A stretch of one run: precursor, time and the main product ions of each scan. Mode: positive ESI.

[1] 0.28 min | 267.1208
m/z = 70.0639, h = 6; m/z = 74.9440, h = 5; m/z = 123.0412, h = 9; m/z = 179.1052, h = 9; m/z = 209.0788, h = 16; m/z = 267.1205, h = 100

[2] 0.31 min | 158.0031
m/z = 78.9973, h = 21; m/z = 97.0077, h = 43; m/z = 106.9920, h = 100; m/z = 125.0026, h = 93

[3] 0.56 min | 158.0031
m/z = 78.9973, h = 22; m/z = 97.0077, h = 47; m/z = 106.9920, h = 98; m/z = 125.0026, h = 100

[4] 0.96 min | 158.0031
m/z = 78.9973, h = 22; m/z = 97.0077, h = 41; m/z = 106.9920, h = 100; m/z = 125.0025, h = 97

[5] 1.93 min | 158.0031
m/z = 78.9973, h = 18; m/z = 97.0078, h = 42; m/z = 106.9921, h = 100; m/z = 125.0027, h = 91

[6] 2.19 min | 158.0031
m/z = 78.9973, h = 24; m/z = 97.0077, h = 47; m/z = 106.9920, h = 100; m/z = 125.0026, h = 90

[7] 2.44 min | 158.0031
m/z = 78.9972, h = 21; m/z = 97.0077, h = 42; m/z = 106.9920, h = 100; m/z = 125.0026, h = 85

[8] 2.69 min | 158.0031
m/z = 78.9973, h = 26; m/z = 97.0077, h = 51; m/z = 106.9920, h = 96; m/z = 125.0026, h = 100

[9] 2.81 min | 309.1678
m/z = 76.9645, h = 4; m/z = 138.8964, h = 4; m/z = 183.9187, h = 4; m/z = 309.1668, h = 100

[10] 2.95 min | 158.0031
m/z = 78.9972, h = 27; m/z = 97.0076, h = 47; m/z = 106.9920, h = 99; m/z = 125.0025, h = 100; m/z = 158.0028, h = 4

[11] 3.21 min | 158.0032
m/z = 78.9973, h = 23; m/z = 97.0077, h = 49; m/z = 106.9920, h = 100; m/z = 125.0026, h = 99

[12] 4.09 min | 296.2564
m/z = 56.0588, h = 7; m/z = 77.8797, h = 6; m/z = 129.0006, h = 8; m/z = 239.1407, h = 7; m/z = 296.2564, h = 100

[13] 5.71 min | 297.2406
m/z = 50.0461, h = 5; m/z = 74.9823, h = 6; m/z = 80.9480, h = 16; m/z = 115.0590, h = 7; m/z = 123.1161, h = 6; m/z = 181.0832, h = 8; m/z = 297.2401, h = 100

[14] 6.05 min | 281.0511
m/z = 50.9670, h = 13; m/z = 81.0701, h = 16; m/z = 95.0853, h = 27; m/z = 109.1010, h = 27; m/z = 266.9993, h = 33; m/z = 281.0501, h = 100

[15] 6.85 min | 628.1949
m/z = 73.0472, h = 66; m/z = 91.0575, h = 86; m/z = 223.0636, h = 58; m/z = 225.0426, h = 38; m/z = 285.0090, h = 57; m/z = 299.0630, h = 40; m/z = 355.0698, h = 100; m/z = 356.0706, h = 15; m/z = 359.0283, h = 20; m/z = 371.1013, h = 17

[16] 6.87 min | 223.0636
m/z = 65.9238, h = 23; m/z = 91.8888, h = 31; m/z = 119.0854, h = 30; m/z = 223.0639, h = 100

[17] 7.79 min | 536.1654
m/z = 73.0472, h = 16; m/z = 91.0576, h = 20; m/z = 149.0450, h = 41; m/z = 167.0556, h = 37; m/z = 221.0854, h = 8; m/z = 239.0947, h = 8; m/z = 281.0513, h = 30; m/z = 299.0620, h = 100; m/z = 344.9757, h = 13; m/z = 415.0370, h = 8

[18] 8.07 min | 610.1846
m/z = 73.0471, h = 82; m/z = 91.0575, h = 100; m/z = 149.0450, h = 25; m/z = 167.0556, h = 21; m/z = 221.0839, h = 32; m/z = 239.0951, h = 45; m/z = 268.9779, h = 16; m/z = 285.0096, h = 69; m/z = 299.0622, h = 41; m/z = 355.0700, h = 56

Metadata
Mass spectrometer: Q Exactive
Sample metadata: run type: blank
Dataset: 05122022 Osteoarthritis plasma
Repository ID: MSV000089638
